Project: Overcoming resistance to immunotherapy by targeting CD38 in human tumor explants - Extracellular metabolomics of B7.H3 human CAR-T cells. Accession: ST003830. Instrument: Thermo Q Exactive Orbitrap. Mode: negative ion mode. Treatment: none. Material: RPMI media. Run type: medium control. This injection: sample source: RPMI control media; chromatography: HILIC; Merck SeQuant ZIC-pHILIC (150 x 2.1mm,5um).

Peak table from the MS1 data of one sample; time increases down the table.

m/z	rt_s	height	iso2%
580.130	483	5.7e5	-
278.981	483	5.7e5	-
219.175	483	5.2e5	-
434.110	483	5.1e5	-
380.088	483	5.0e5	-
276.077	483	4.1e5	-
269.087	483	3.5e5	-
491.084	483	2.9e5	-
305.000	483	2.8e5	-
389.087	483	2.6e5	-
190.087	483	2.4e5	-
131.035	484	2.4e6	-
352.105	484	2.2e6	-
125.024	484	1.9e6	-
349.058	484	1.1e6	-
189.051	484	8.7e5	-
351.109	484	7.1e5	-
366.072	484	6.4e5	-
510.130	484	6.2e5	-
97.029	484	5.7e5	-
73.029	484	5.7e5	-
277.085	484	5.2e5	-
358.046	484	5.0e5	-
206.030	484	3.9e5	-
273.025	484	3.8e5	-
205.035	484	3.8e5	-
391.068	484	3.5e5	-
392.101	484	3.1e5	-
88.988	484	3.1e5	-
204.051	484	2.9e5	-
332.079	484	2.6e5	-
359.042	485	1.8e6	-
470.082	485	1.0e6	-
511.128	485	7.3e5	-
351.057	485	6.2e5	-
396.095	485	5.8e5	-
285.025	485	5.0e5	-
164.056	485	4.9e5	-
148.991	485	4.6e5	-
447.095	485	4.3e5	-
200.104	485	4.0e5	-
315.093	485	2.4e5	-
395.063	485	2.4e5	-
334.094	485	2.4e5	-
272.088	486	1.8e6	-
321.063	486	3.7e5	-
499.141	486	3.5e5	-
348.062	486	2.9e5	-
405.066	486	2.7e5	-
102.056	487	2.0e6	-
153.067	487	1.8e6	-
123.056	487	1.2e6	-
360.062	487	8.0e5	-
295.079	487	4.6e5	-
126.999	487	3.8e5	-
171.001	487	3.7e5	-
308.079	487	3.1e5	-
99.045	487	3.0e5	-
478.100	487	2.4e5	-
255.062	488	1.1e6	-
450.104	488	1.0e6	-
548.059	488	5.2e5	-
319.067	488	4.6e5	-
170.985	488	4.5e5	-
127.007	488	3.8e5	-
283.068	488	3.0e5	-
127.010	488	2.7e5	-
180.015	488	2.6e5	-
496.054	488	2.4e5	-
96.977	490	7.7e5	-
597.074	490	3.3e5	-
550.057	490	2.8e5	-
187.041	491	9.2e5	-
218.030	491	8.4e5	-
539.121	491	5.7e5	-
288.053	491	5.3e5	-
580.258	491	4.3e5	-
146.082	491	3.2e5	-
121.040	491	3.2e5	-
204.014	491	2.7e5	-
248.972	491	2.5e5	-
329.051	491	2.4e5	-
164.038	492	2.7e6	-
478.137	492	8.1e5	-
330.051	492	7.4e5	-
447.061	492	3.7e5	-
538.125	492	3.4e5	-
416.014	492	2.5e5	-
190.072	493	6.7e5	-
455.047	493	4.7e5	-
343.088	493	4.0e5	-
204.998	493	3.6e5	-
504.079	493	3.0e5	-
390.048	493	2.8e5	-
333.063	493	2.5e5	-
454.051	493	2.5e5	-
409.025	494	2.0e6	-
247.093	494	1.1e6	-
313.020	494	7.1e5	-
326.090	494	6.2e5	-
